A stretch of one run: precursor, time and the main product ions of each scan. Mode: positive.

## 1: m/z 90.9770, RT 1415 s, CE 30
(52.0743 89%)
(54.2317 93%)
(57.6675 99%)
(65.2139 100%)

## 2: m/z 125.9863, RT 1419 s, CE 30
(84.9602 100%)
(102.9708 4%)

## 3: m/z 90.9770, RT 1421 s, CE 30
(64.7985 82%)
(74.6848 100%)

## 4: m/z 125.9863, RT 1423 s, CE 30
(84.9602 100%)
(102.9703 5%)

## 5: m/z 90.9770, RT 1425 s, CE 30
(59.5261 100%)

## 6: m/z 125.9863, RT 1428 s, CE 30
(84.9602 100%)
(102.9708 7%)

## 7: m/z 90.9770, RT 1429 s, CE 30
(50.5788 100%)

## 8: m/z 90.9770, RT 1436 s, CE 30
(51.0194 96%)
(54.9157 98%)
(59.0181 87%)
(59.0621 100%)
(59.0659 94%)
(60.0329 89%)
(61.9201 99%)
(64.0610 98%)
(65.9369 84%)
(65.9925 98%)
(73.0529 80%)
(77.9300 88%)

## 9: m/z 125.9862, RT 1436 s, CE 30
(84.9602 100%)
(102.9707 7%)

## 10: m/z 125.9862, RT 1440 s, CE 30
(74.5224 4%)
(84.9602 100%)

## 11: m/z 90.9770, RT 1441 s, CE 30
(70.5599 100%)

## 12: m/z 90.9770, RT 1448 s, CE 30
(64.9320 100%)

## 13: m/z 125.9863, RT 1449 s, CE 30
(84.9602 100%)

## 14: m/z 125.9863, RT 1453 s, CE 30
(84.9602 100%)
(102.9706 7%)

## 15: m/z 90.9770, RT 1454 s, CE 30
(88.2481 100%)

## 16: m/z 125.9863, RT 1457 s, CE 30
(84.9602 100%)
(108.0449 4%)

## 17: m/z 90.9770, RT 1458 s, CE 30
(73.4631 100%)

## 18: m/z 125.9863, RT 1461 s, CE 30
(55.4534 4%)
(76.7263 4%)
(81.3621 4%)
(84.9603 100%)
(102.9708 6%)
(104.3051 4%)
(114.6742 4%)
(115.4818 4%)

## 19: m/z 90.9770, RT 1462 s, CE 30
(53.4795 95%)
(87.2678 100%)

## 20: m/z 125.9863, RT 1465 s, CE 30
(84.9602 100%)
(113.9001 4%)

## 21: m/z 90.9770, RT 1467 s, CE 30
(52.7428 100%)
(53.1988 99%)
(60.3665 97%)
(81.5940 90%)
(83.3472 99%)
(83.7582 81%)

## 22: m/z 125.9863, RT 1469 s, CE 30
(84.9602 100%)
(102.9702 9%)
(112.5004 5%)
(113.5980 4%)

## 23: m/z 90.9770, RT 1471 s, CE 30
(54.0736 100%)
(60.9806 92%)
(64.9327 80%)
(70.8981 93%)
(82.1011 95%)
(86.0627 85%)

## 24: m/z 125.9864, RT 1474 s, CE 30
(84.9602 100%)
(102.9704 6%)

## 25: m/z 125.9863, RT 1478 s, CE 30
(59.6961 4%)
(65.8357 4%)
(73.4001 5%)
(84.9602 100%)
(102.9702 5%)
(107.7478 5%)

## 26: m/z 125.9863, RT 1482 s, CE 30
(84.9602 100%)
(106.0603 6%)

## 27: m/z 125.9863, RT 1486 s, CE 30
(84.9602 100%)
(108.0448 6%)

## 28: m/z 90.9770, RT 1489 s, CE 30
(56.8243 100%)

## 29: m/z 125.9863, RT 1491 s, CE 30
(50.5363 5%)
(66.8220 4%)
(67.7609 4%)
(84.9602 100%)
(102.9697 5%)

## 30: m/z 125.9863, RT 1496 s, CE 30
(84.9602 100%)
(102.9707 7%)

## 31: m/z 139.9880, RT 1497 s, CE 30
(55.5312 79%)
(61.7014 88%)
(111.9685 84%)
(112.4893 100%)
(136.9107 85%)

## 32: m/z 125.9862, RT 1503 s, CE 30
(84.9602 100%)
(86.8798 5%)
(102.9707 7%)

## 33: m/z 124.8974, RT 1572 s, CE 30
(57.4564 22%)
(61.4919 20%)
(78.8495 23%)
(81.6336 26%)
(90.5917 26%)
(92.5549 25%)
(105.3345 22%)
(124.8978 100%)

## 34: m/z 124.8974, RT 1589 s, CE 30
(55.0071 21%)
(105.0517 25%)
(124.8977 100%)

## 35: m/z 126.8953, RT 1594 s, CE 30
(121.9951 20%)
(126.8951 100%)

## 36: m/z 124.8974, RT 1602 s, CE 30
(69.0937 41%)
(120.8668 33%)
(124.8975 100%)

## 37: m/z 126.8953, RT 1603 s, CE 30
(51.5457 26%)
(63.2356 24%)
(63.4063 25%)
(66.2779 22%)
(72.6198 23%)
(79.2441 25%)
(83.2501 21%)
(92.8767 23%)
(126.8955 100%)

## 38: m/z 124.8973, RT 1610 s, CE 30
(72.0431 16%)
(75.0154 18%)
(124.8972 100%)

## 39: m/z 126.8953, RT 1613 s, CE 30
(57.0768 16%)
(66.9023 14%)
(75.9900 16%)
(76.0920 17%)
(78.8837 15%)
(83.8984 14%)
(87.8760 17%)
(87.9742 14%)
(94.0558 15%)
(95.1188 14%)
(97.0447 19%)
(99.0086 15%)
(99.1217 15%)
(100.1045 18%)
(108.0502 14%)
(110.0704 16%)
(112.0533 15%)
(126.8952 100%)

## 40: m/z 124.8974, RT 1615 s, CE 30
(95.0298 19%)
(121.8408 18%)
(124.8976 100%)

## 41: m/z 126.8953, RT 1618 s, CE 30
(78.9022 23%)
(79.8922 22%)
(117.8498 22%)
(126.8951 100%)

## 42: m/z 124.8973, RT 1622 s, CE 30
(53.7037 17%)
(55.3907 20%)
(62.4690 22%)
(118.1729 19%)
(124.8978 100%)

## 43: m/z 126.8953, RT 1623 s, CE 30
(84.9409 18%)
(107.9294 18%)
(126.8954 100%)

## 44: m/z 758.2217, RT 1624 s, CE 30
(73.0469 43%)
(91.0578 19%)
(119.0447 12%)
(125.8831 12%)
(149.0453 23%)
(167.0553 24%)
(225.0440 17%)
(239.0965 14%)
(268.2747 12%)
(281.0520 32%)
(284.7090 13%)
(288.8632 11%)
(299.0618 100%)
(355.0682 26%)
(359.0299 35%)
(415.0377 23%)
(429.0886 30%)
(503.1085 28%)

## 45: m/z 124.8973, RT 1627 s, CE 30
(124.8975 61%)
(125.0603 24%)
(125.0710 21%)
(125.1075 100%)

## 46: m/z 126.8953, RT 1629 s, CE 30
(55.1976 16%)
(66.0953 16%)
(70.2930 18%)
(98.0996 18%)
(120.7160 15%)
(126.8954 100%)

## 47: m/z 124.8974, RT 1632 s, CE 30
(100.9831 19%)
(120.0703 18%)
(124.8974 100%)

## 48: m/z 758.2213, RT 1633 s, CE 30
(73.0469 54%)
(91.0580 30%)
(149.0453 25%)
(167.0555 22%)
(221.0842 16%)
(225.0433 25%)
(239.0953 22%)
(281.0517 38%)
(299.0612 100%)
(303.3299 23%)
(344.9801 14%)
(355.0716 34%)
(359.0314 31%)
(402.1495 11%)
(415.0364 16%)
(429.0891 26%)
(503.1023 24%)
(710.5773 13%)

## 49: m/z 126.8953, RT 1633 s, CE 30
(50.3621 23%)
(71.7915 20%)
(126.8954 100%)

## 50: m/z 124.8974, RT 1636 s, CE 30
(84.9126 18%)
(124.8973 100%)

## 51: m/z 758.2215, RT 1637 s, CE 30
(73.0467 54%)
(91.0579 16%)
(92.0265 9%)
(149.0448 19%)
(167.0554 14%)
(221.0846 14%)
(225.0433 14%)
(239.0961 16%)
(281.0518 36%)
(299.0620 100%)
(303.3294 12%)
(344.9773 19%)
(355.0691 22%)
(359.0294 26%)
(415.0385 26%)
(429.0898 25%)
(502.8081 9%)
(503.1096 22%)

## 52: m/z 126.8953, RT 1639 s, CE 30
(98.3804 20%)
(121.7578 19%)
(126.8954 100%)

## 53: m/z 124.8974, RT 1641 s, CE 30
(60.0753 17%)
(124.8977 100%)

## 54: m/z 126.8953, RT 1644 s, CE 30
(56.9645 19%)
(60.9687 19%)
(64.3327 20%)
(126.8954 100%)

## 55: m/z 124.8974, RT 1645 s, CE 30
(124.8974 85%)
(125.0602 20%)
(125.0710 23%)
(125.1074 100%)

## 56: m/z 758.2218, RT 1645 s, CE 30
(73.0468 54%)
(91.0576 25%)
(149.0447 35%)
(167.0557 27%)
(221.0853 11%)
(225.0425 17%)
(239.0954 25%)
(281.0515 36%)
(299.0627 100%)
(303.3409 15%)
(341.0176 14%)
(344.9778 12%)
(355.0672 26%)
(359.0288 38%)
(415.0365 26%)
(429.0886 38%)
(503.1056 25%)
(723.3955 10%)

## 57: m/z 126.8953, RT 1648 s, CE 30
(52.1176 14%)
(59.6902 15%)
(71.7307 15%)
(80.2067 14%)
(84.2800 14%)
(112.3507 16%)
(114.7576 18%)
(126.8954 100%)

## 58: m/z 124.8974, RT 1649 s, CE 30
(122.7057 22%)
(124.8973 100%)

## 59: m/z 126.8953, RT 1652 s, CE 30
(51.1864 12%)
(59.5290 18%)
(64.4417 16%)
(100.4783 15%)
(112.9522 19%)
(126.8953 100%)

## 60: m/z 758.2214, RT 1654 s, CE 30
(73.0468 48%)
(91.0577 22%)
(132.0682 7%)
(141.0759 8%)
(149.0449 27%)
(167.0554 16%)
(206.8288 8%)
(221.0848 22%)
(225.0428 22%)
(239.0948 18%)
(281.0516 25%)
(299.0625 100%)
(344.9780 19%)
(355.0699 25%)
(359.0287 27%)
(415.0362 24%)
(429.0898 36%)
(503.1088 18%)

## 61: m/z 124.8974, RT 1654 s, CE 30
(75.1833 18%)
(79.8041 20%)
(91.4683 22%)
(106.1631 18%)
(124.8974 100%)

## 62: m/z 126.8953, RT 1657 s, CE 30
(54.3767 21%)
(60.6059 22%)
(62.8494 20%)
(72.3507 18%)
(114.7006 20%)
(126.8953 100%)

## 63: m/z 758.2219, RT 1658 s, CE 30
(73.0468 52%)
(91.0578 25%)
(149.0453 22%)
(167.0559 27%)
(221.0846 16%)
(225.0431 17%)
(239.0956 19%)
(281.0518 21%)
(285.0096 13%)
(299.0619 100%)
(303.3413 10%)
(344.9757 15%)
(355.0714 23%)
(359.0290 32%)
(415.0381 19%)
(429.0868 39%)
(503.1077 30%)
(542.9074 8%)

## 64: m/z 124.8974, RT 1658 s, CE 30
(62.9404 15%)
(111.8827 13%)
(124.8977 100%)

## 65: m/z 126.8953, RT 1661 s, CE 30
(50.8149 13%)
(58.3888 12%)
(71.9953 14%)
(104.1154 14%)
(126.8954 100%)

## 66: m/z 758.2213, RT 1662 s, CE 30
(73.0468 36%)
(91.0576 16%)
(149.0446 25%)
(167.0558 25%)
(221.0842 14%)
(225.0415 18%)
(239.0951 15%)
(281.0507 30%)
(285.0108 13%)
(299.0618 100%)
(303.3329 13%)
(341.0178 9%)
(344.9753 7%)
(355.0703 21%)
(359.0270 30%)
(415.0370 16%)
(429.0884 29%)
(503.1043 27%)

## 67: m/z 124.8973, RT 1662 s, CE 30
(124.8974 100%)
(125.0601 30%)
(125.0705 28%)
(125.1072 90%)

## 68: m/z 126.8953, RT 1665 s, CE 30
(85.4126 19%)
(126.8953 100%)

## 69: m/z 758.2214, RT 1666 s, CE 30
(73.0468 58%)
(91.0576 22%)
(149.0450 27%)
(167.0557 20%)
(221.0847 14%)
(225.0429 27%)
(239.0944 16%)
(281.0505 36%)
(285.0100 13%)
(299.0617 100%)
(303.3309 8%)
(344.9781 12%)
(355.0699 23%)
(359.0295 40%)
(415.0365 20%)
(429.0889 25%)
(503.1052 26%)

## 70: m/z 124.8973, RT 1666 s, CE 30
(59.9859 15%)
(68.0463 15%)
(80.0492 14%)
(124.8975 100%)

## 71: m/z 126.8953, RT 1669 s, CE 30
(50.1103 14%)
(67.8895 14%)
(75.0835 14%)
(77.3421 13%)
(126.8952 100%)

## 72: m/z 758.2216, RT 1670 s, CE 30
(73.0468 44%)
(91.0577 17%)
(149.0451 31%)
(167.0558 18%)
(221.0844 15%)
(225.0432 11%)
(239.0953 20%)
(281.0525 29%)
(283.0313 7%)
(285.0089 8%)
(299.0616 100%)
(303.3128 7%)
(344.9769 12%)
(355.0706 24%)
(359.0287 28%)
(415.0357 17%)
(429.0886 24%)
(503.1079 20%)

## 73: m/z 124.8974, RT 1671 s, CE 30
(61.9051 19%)
(124.8974 100%)

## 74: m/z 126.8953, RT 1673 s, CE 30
(53.9103 17%)
(90.0028 17%)
(120.7188 15%)
(126.8951 100%)

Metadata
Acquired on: Thermo Q Exactive HF hybrid Orbitrap
Run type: pooled QC
This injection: chromatography: HILIC; XBridge BEH Amide (100 x 2.1mm,2.5um); material: Feces
Study: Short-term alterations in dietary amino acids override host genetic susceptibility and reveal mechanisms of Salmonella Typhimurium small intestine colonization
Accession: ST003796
